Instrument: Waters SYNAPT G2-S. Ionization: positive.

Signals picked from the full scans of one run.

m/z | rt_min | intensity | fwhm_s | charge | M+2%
317.120 | 11.60 | 1.7e3 | 251 | - | -
640.443 | 11.60 | 5.4e2 | 16 | - | -
165.139 | 11.60 | 2.4e2 | 75 | - | -
162.113 | 11.60 | 2.3e2 | 59 | - | -
792.764 | 11.60 | 2.2e2 | 39 | - | -
794.764 | 11.60 | 2.1e2 | 24 | - | -
268.850 | 11.60 | 2.0e2 | 39 | - | -
136.112 | 11.66 | 5.6e2 | 95 | - | -
452.833 | 11.66 | 4.2e2 | 28 | - | -
413.272 | 11.66 | 3.9e2 | 44 | - | -
802.794 | 11.66 | 3.9e2 | 79 | - | -
258.140 | 11.66 | 3.4e2 | 39 | - | -
179.118 | 11.66 | 3.1e2 | 72 | - | -
478.836 | 11.66 | 2.8e2 | 20 | - | -
260.898 | 11.66 | 2.6e2 | 68 | - | -
750.778 | 11.66 | 2.6e2 | 39 | - | -
220.115 | 11.66 | 2.5e2 | 44 | - | -
307.188 | 11.66 | 2.2e2 | 43 | - | -
231.143 | 11.66 | 2.1e2 | 43 | - | -
335.220 | 11.66 | 1.8e2 | 35 | - | -
566.887 | 11.74 | 3.7e2 | 170 | - | -
325.270 | 11.74 | 2.9e2 | 23 | - | -
177.138 | 11.74 | 2.4e2 | 47 | - | -
178.125 | 11.74 | 2.0e2 | 28 | - | -
252.120 | 11.74 | 1.3e2 | 36 | - | -
310.915 | 11.79 | 5.1e2 | 24 | - | -
194.129 | 11.79 | 3.7e2 | 32 | - | -
724.780 | 11.79 | 2.8e2 | 72 | - | -
353.209 | 11.79 | 2.2e2 | 32 | - | -
189.137 | 11.79 | 1.8e2 | 39 | - | -
231.121 | 11.87 | 5.1e2 | 67 | - | -
167.079 | 11.87 | 4.1e2 | 116 | - | -
157.083 | 11.87 | 3.1e2 | 24 | - | -
469.328 | 11.87 | 3.1e2 | 28 | - | -
174.088 | 11.87 | 2.3e2 | 64 | - | -
302.077 | 11.87 | 2.1e2 | 59 | - | -
380.899 | 11.87 | 1.8e2 | 60 | - | -
845.687 | 11.87 | 1.7e2 | 44 | - | -
631.111 | 11.93 | 2.1e3 | 15 | 1 | -
669.465 | 11.93 | 6.0e2 | 20 | - | -
355.070 | 11.93 | 4.8e2 | 15 | - | -
656.788 | 11.93 | 3.7e2 | 23 | - | -
485.301 | 11.93 | 3.7e2 | 20 | - | -
227.125 | 11.93 | 3.6e2 | 75 | - | -
135.092 | 11.93 | 3.6e2 | 182 | - | -
370.868 | 11.93 | 3.5e2 | 39 | - | -
144.081 | 12.01 | 6.6e2 | 103 | - | -
301.159 | 12.01 | 5.4e2 | 36 | - | -
188.119 | 12.01 | 3.5e2 | 75 | - | -
350.255 | 12.01 | 2.9e2 | 91 | - | -
141.983 | 12.01 | 2.9e2 | 64 | - | -
175.099 | 12.01 | 2.6e2 | 79 | - | -
284.331 | 12.01 | 2.3e2 | 44 | - | -
244.121 | 12.01 | 2.2e2 | 32 | - | -
817.664 | 12.01 | 2.2e2 | 49 | - | -
141.103 | 12.01 | 1.9e2 | 43 | - | -
113.071 | 12.01 | 1.9e2 | 39 | - | -
184.112 | 12.01 | 1.7e2 | 28 | - | -
136.076 | 12.01 | 1.6e2 | 123 | - | -
684.201 | 12.06 | 3.0e3 | 16 | 1 | 51
705.129 | 12.06 | 1.9e3 | 20 | 1 | 42
685.200 | 12.06 | 1.7e3 | 20 | - | -
271.151 | 12.06 | 7.5e2 | 111 | - | -
152.119 | 12.06 | 4.7e2 | 87 | - | -
430.388 | 12.06 | 4.3e2 | 167 | - | -
249.048 | 12.06 | 2.8e2 | 203 | - | -
457.274 | 12.06 | 2.2e2 | 55 | - | -
137.108 | 12.12 | 7.7e2 | 215 | - | -
399.178 | 12.12 | 3.6e2 | 23 | - | -
421.145 | 12.12 | 3.4e2 | 91 | - | -
161.107 | 12.12 | 3.3e2 | 106 | - | -
376.214 | 12.12 | 2.4e2 | 91 | - | -
100.076 | 12.12 | 2.1e2 | 146 | - | -
199.127 | 12.12 | 2.1e2 | 24 | - | -
191.029 | 12.12 | 1.7e2 | 28 | - | -
216.128 | 12.20 | 3.7e2 | 80 | - | -
124.076 | 12.20 | 3.6e2 | 95 | - | -
274.097 | 12.20 | 2.2e2 | 28 | - | -
682.796 | 12.20 | 2.2e2 | 44 | - | -
786.825 | 12.20 | 1.8e2 | 72 | - | -
483.176 | 12.26 | 5.8e2 | 20 | - | -
245.136 | 12.26 | 4.8e2 | 186 | - | -
167.115 | 12.26 | 2.8e2 | 28 | - | -
126.067 | 12.26 | 2.2e2 | 31 | - | -
262.180 | 12.26 | 1.5e2 | 20 | - | -
845.703 | 12.26 | 1.5e2 | 28 | - | -
467.204 | 12.33 | 7.1e2 | 24 | - | -
289.127 | 12.33 | 5.1e2 | 215 | - | -
303.105 | 12.33 | 3.2e2 | 67 | - | -
181.108 | 12.33 | 3.1e2 | 39 | - | -
136.022 | 12.33 | 2.8e2 | 80 | - | -
398.239 | 12.33 | 2.3e2 | 100 | - | -
696.511 | 12.33 | 2.0e2 | 16 | - | -
178.159 | 12.33 | 2.0e2 | 64 | - | -
127.087 | 12.33 | 2.0e2 | 55 | - | -
162.127 | 12.33 | 1.6e2 | 47 | - | -
230.141 | 12.39 | 7.4e2 | 39 | - | -
139.123 | 12.39 | 5.1e2 | 64 | - | -
137.073 | 12.39 | 3.7e2 | 47 | - | -
366.140 | 12.39 | 3.4e2 | 55 | - | -
152.082 | 12.39 | 2.9e2 | 111 | - | -
227.129 | 12.39 | 2.7e2 | 16 | - | -
698.983 | 12.39 | 2.0e2 | 28 | - | -
118.066 | 12.39 | 1.7e2 | 52 | - | -
110.061 | 12.39 | 1.6e2 | 67 | - | -
221.163 | 12.47 | 3.1e2 | 83 | - | -
153.114 | 12.47 | 3.0e2 | 55 | - | -
152.107 | 12.47 | 2.7e2 | 20 | - | -
240.004 | 12.47 | 2.6e2 | 36 | - | -
175.123 | 12.47 | 2.4e2 | 52 | - | -
206.129 | 12.47 | 2.4e2 | 47 | - | -
663.451 | 12.53 | 2.3e3 | 12 | - | -
130.066 | 12.53 | 4.7e2 | 41 | - | -
120.081 | 12.53 | 3.0e2 | 99 | - | -
145.104 | 12.53 | 2.2e2 | 56 | - | -
192.137 | 12.53 | 1.8e2 | 31 | - | -
303.142 | 12.53 | 1.6e2 | 36 | - | -
111.092 | 12.58 | 7.8e2 | 226 | - | -
151.087 | 12.58 | 3.9e2 | 32 | - | -
313.161 | 12.58 | 3.2e2 | 95 | - | -
325.269 | 12.58 | 2.7e2 | 39 | - | -
172.152 | 12.58 | 2.7e2 | 90 | - | -
259.094 | 12.58 | 2.3e2 | 52 | - | -
382.317 | 12.58 | 2.2e2 | 28 | - | -
155.118 | 12.58 | 2.1e2 | 28 | - | -
368.424 | 12.58 | 1.9e2 | 31 | - | -
209.138 | 12.58 | 1.8e2 | 36 | - | -
414.271 | 12.58 | 1.7e2 | 32 | - | -
221.075 | 12.58 | 1.6e2 | 31 | - | -
301.162 | 12.66 | 7.3e2 | 75 | - | -
387.133 | 12.66 | 3.4e2 | 35 | - | -
138.092 | 12.66 | 3.2e2 | 28 | - | -
787.589 | 12.66 | 2.8e2 | 41 | - | -
352.104 | 12.66 | 2.5e2 | 24 | - | -
240.231 | 12.66 | 1.8e2 | 31 | - | -
179.064 | 12.72 | 1.0e3 | 95 | - | -
331.209 | 12.72 | 7.1e2 | 246 | - | -
151.123 | 12.72 | 3.8e2 | 91 | - | -
201.111 | 12.72 | 3.4e2 | 91 | - | -
277.105 | 12.72 | 3.4e2 | 41 | - | -
255.122 | 12.72 | 3.1e2 | 52 | - | -
203.130 | 12.72 | 2.8e2 | 64 | - | -
159.100 | 12.72 | 2.6e2 | 39 | - | -
156.080 | 12.72 | 2.4e2 | 154 | - | -
153.066 | 12.72 | 2.0e2 | 28 | - | -
271.112 | 12.72 | 1.8e2 | 44 | - | -
158.097 | 12.80 | 8.7e2 | 239 | - | -
258.279 | 12.80 | 5.8e2 | 67 | - | -
137.071 | 12.80 | 3.3e2 | 48 | - | -
719.521 | 12.80 | 3.2e2 | 44 | - | -
157.086 | 12.80 | 2.9e2 | 28 | - | -
208.144 | 12.80 | 2.6e2 | 28 | - | -
760.224 | 12.80 | 2.5e2 | 28 | - | -
179.129 | 12.80 | 2.4e2 | 72 | - | -
387.139 | 12.80 | 2.3e2 | 32 | - | -
178.109 | 12.80 | 2.2e2 | 39 | - | -
158.030 | 12.80 | 1.6e2 | 24 | - | -
125.091 | 12.85 | 7.9e2 | 131 | - | -
758.218 | 12.85 | 7.5e2 | 16 | - | -
780.151 | 12.85 | 5.1e2 | 28 | 1 | -
779.147 | 12.85 | 3.9e2 | 31 | - | -
443.204 | 12.85 | 3.5e2 | 21 | - | -
280.097 | 12.85 | 3.4e2 | 28 | - | -
779.162 | 12.85 | 2.9e2 | 23 | - | -
134.097 | 12.85 | 2.5e2 | 48 | - | -
609.258 | 12.85 | 1.7e2 | 20 | - | -
122.097 | 12.93 | 1.3e3 | 243 | - | -
136.112 | 12.93 | 7.9e2 | 55 | - | -
162.103 | 12.93 | 7.6e2 | 251 | - | -
174.082 | 12.93 | 7.4e2 | 36 | - | -
339.158 | 12.93 | 6.4e2 | 39 | - | -
259.114 | 12.93 | 3.8e2 | 48 | - | -
179.120 | 12.93 | 3.6e2 | 20 | - | -
167.118 | 12.93 | 3.2e2 | 59 | - | -
154.098 | 12.93 | 3.0e2 | 75 | - | -
207.096 | 12.93 | 2.6e2 | 23 | - | -
166.134 | 12.93 | 2.6e2 | 28 | - | -
239.149 | 12.93 | 1.7e2 | 39 | - | -
110.072 | 12.99 | 7.8e2 | 239 | - | -
283.224 | 12.99 | 3.3e2 | 33 | - | -
761.566 | 12.99 | 1.8e2 | 39 | - | -
351.096 | 13.05 | 5.7e2 | 33 | - | -
166.109 | 13.05 | 3.4e2 | 88 | - | -
375.214 | 13.12 | 1.2e3 | 254 | - | -
360.244 | 13.12 | 8.2e2 | 67 | - | -
243.120 | 13.12 | 8.1e2 | 79 | - | -
133.076 | 13.12 | 2.9e2 | 134 | - | -
289.155 | 13.12 | 2.5e2 | 23 | - | -
453.847 | 13.12 | 2.3e2 | 36 | - | -
102.128 | 13.18 | 1.9e3 | 16 | - | -
248.870 | 13.18 | 1.4e3 | 16 | - | -
250.867 | 13.18 | 6.3e2 | 23 | - | -
112.896 | 13.18 | 6.2e2 | 103 | - | -
386.842 | 13.18 | 4.6e2 | 16 | - | -
264.844 | 13.18 | 4.6e2 | 20 | - | -
103.076 | 13.18 | 4.4e2 | 106 | - | -
289.123 | 13.18 | 4.2e2 | 24 | - | -
385.292 | 13.18 | 3.9e2 | 20 | - | -
218.921 | 13.18 | 3.8e2 | 36 | - | -
454.829 | 13.18 | 3.7e2 | 51 | - | -
227.127 | 13.18 | 3.6e2 | 44 | - | -
122.925 | 13.26 | 3.2e3 | 12 | - | -
105.954 | 13.26 | 3.2e3 | 21 | - | -
194.118 | 13.26 | 2.2e3 | 28 | - | -
146.980 | 13.26 | 1.7e3 | 33 | - | -
802.792 | 13.26 | 1.7e3 | 12 | - | -
148.087 | 13.26 | 1.4e3 | 48 | - | -
436.858 | 13.26 | 1.3e3 | 16 | - | -
750.780 | 13.26 | 9.3e2 | 12 | - | -
452.832 | 13.26 | 9.2e2 | 12 | - | -
478.834 | 13.26 | 9.1e2 | 23 | - | -
234.893 | 13.26 | 8.7e2 | 16 | - | -
640.817 | 13.26 | 8.4e2 | 12 | - | -
614.812 | 13.26 | 7.5e2 | 16 | - | -
692.833 | 13.26 | 6.8e2 | 20 | - | -
479.850 | 13.26 | 6.4e2 | 16 | - | -
808.740 | 13.26 | 6.2e2 | 12 | - | -
108.081 | 13.26 | 5.5e2 | 23 | - | -
292.071 | 13.26 | 5.4e2 | 28 | - | -
124.924 | 13.26 | 5.1e2 | 16 | - | -
429.315 | 13.26 | 4.6e2 | 12 | - | -
611.183 | 13.26 | 4.5e2 | 28 | - | -
588.808 | 13.26 | 4.1e2 | 20 | - | -
556.859 | 13.26 | 4.0e2 | 16 | - | -
255.119 | 13.26 | 4.0e2 | 92 | - | -
189.052 | 13.26 | 3.2e2 | 28 | - | -
270.977 | 13.26 | 3.0e2 | 83 | - | -
150.977 | 13.26 | 2.8e2 | 115 | - | -
252.877 | 13.26 | 2.5e2 | 20 | - | -
835.749 | 13.32 | 5.5e2 | 23 | - | -
133.063 | 13.40 | 9.7e2 | 28 | - | -
131.930 | 13.46 | 3.7e3 | 12 | - | -
108.962 | 13.46 | 2.6e3 | 12 | - | -
122.964 | 13.46 | 2.6e3 | 15 | - | -
113.941 | 13.46 | 1.3e3 | 12 | - | -
156.890 | 13.46 | 1.2e3 | 12 | - | -
181.071 | 13.52 | 8.0e2 | 23 | - | -
201.888 | 13.59 | 1.2e3 | 32 | - | -
160.964 | 13.59 | 9.6e2 | 24 | - | -
138.960 | 13.59 | 6.9e2 | 28 | - | -
172.977 | 13.65 | 1.5e3 | 40 | - | -
111.969 | 13.65 | 1.4e3 | 31 | - | -
247.893 | 13.65 | 8.5e2 | 36 | - | -
135.992 | 13.65 | 6.5e2 | 32 | - | -
219.897 | 13.65 | 6.2e2 | 39 | - | -
217.859 | 13.65 | 4.8e2 | 31 | - | -
155.962 | 13.65 | 4.0e2 | 32 | - | -
139.963 | 13.65 | 3.6e2 | 36 | - | -
321.886 | 13.65 | 3.5e2 | 44 | - | -
126.972 | 13.73 | 3.1e3 | 49 | - | -
191.940 | 13.73 | 2.3e3 | 55 | - | -
116.951 | 13.73 | 1.2e3 | 62 | - | -
276.884 | 13.73 | 1.0e3 | 44 | - | -
392.814 | 13.73 | 6.6e2 | 20 | - | -
114.958 | 13.73 | 4.7e2 | 39 | - | -
177.900 | 13.73 | 4.4e2 | 24 | - | -
159.957 | 13.79 | 3.4e3 | 52 | - | -
142.966 | 13.79 | 2.3e3 | 31 | - | -
114.972 | 13.79 | 1.8e3 | 49 | - | -
131.951 | 13.79 | 1.4e3 | 32 | - | -
262.857 | 13.79 | 1.3e3 | 40 | - | -
124.956 | 13.79 | 1.0e3 | 32 | - | -
101.940 | 13.79 | 9.7e2 | 40 | - | -
275.888 | 13.79 | 8.1e2 | 55 | - | -
197.909 | 13.79 | 6.9e2 | 23 | - | -
177.967 | 13.79 | 6.9e2 | 28 | - | -
303.883 | 13.79 | 6.6e2 | 31 | - | -
218.867 | 13.79 | 5.1e2 | 23 | - | -
172.862 | 13.79 | 5.0e2 | 23 | - | -
322.889 | 13.79 | 4.7e2 | 47 | - | -
251.901 | 13.79 | 2.8e2 | 20 | - | -
112.956 | 13.86 | 2.7e3 | 39 | - | -
117.935 | 13.86 | 2.6e3 | 55 | - | -
158.962 | 13.86 | 2.4e3 | 40 | - | -
208.944 | 13.86 | 1.9e3 | 55 | - | -
130.967 | 13.86 | 1.9e3 | 55 | - | -
167.917 | 13.86 | 1.9e3 | 55 | - | -
196.912 | 13.86 | 1.1e3 | 44 | - | -
181.933 | 13.86 | 1.1e3 | 55 | - | -
307.859 | 13.86 | 1.0e3 | 28 | - | -
150.914 | 13.86 | 5.8e2 | 28 | - | -
301.077 | 13.86 | 2.5e2 | 32 | - | -
211.939 | 13.86 | 2.1e2 | 28 | - | -
274.888 | 13.86 | 1.6e2 | 39 | - | -
269.911 | 13.92 | 5.4e2 | 60 | - | -
188.937 | 13.92 | 3.6e2 | 31 | - | -
196.410 | 13.92 | 2.3e2 | 39 | - | -
195.932 | 13.92 | 2.0e2 | 36 | - | -
193.916 | 13.98 | 7.4e2 | 36 | - | -
234.862 | 13.98 | 4.6e2 | 28 | - | -
160.961 | 13.98 | 3.3e2 | 23 | - | -
411.755 | 13.98 | 3.2e2 | 28 | - | -
210.935 | 13.98 | 2.5e2 | 39 | - | -
140.972 | 13.98 | 2.3e2 | 36 | - | -
194.938 | 13.98 | 1.5e2 | 28 | - | -
127.972 | 13.98 | 1.4e2 | 23 | - | -
255.945 | 14.06 | 4.1e2 | 42 | - | -
207.112 | 14.06 | 3.7e2 | 32 | - | -
270.905 | 14.06 | 3.1e2 | 47 | - | -
357.846 | 14.06 | 2.8e2 | 36 | - | -
153.066 | 14.06 | 2.7e2 | 55 | - | -
194.955 | 14.06 | 1.9e2 | 39 | - | -
367.892 | 14.06 | 1.8e2 | 44 | - | -
178.908 | 14.06 | 1.4e2 | 55 | - | -
221.165 | 14.06 | 1.2e2 | 52 | - | -
192.913 | 14.11 | 2.1e2 | 28 | - | -
173.983 | 14.19 | 7.0e2 | 47 | - | -
219.931 | 14.19 | 3.5e2 | 34 | - | -
325.056 | 14.19 | 2.3e2 | 39 | - | -
294.893 | 14.19 | 1.8e2 | 32 | - | -
145.980 | 14.19 | 1.7e2 | 44 | - | -
251.908 | 14.19 | 1.6e2 | 19 | - | -
159.116 | 14.19 | 1.5e2 | 28 | - | -
138.973 | 14.25 | 1.1e2 | 31 | - | -
150.915 | 14.32 | 6.1e2 | 23 | - | -
207.985 | 14.32 | 1.4e2 | 28 | - | -
309.937 | 14.38 | 6.2e2 | 28 | - | -
135.946 | 14.38 | 1.9e2 | 28 | - | -
289.044 | 14.38 | 1.1e2 | 28 | - | -
149.925 | 14.44 | 2.0e2 | 24 | - | -
290.860 | 14.51 | 1.1e2 | 40 | - | -
231.888 | 14.57 | 1.4e2 | 44 | - | -
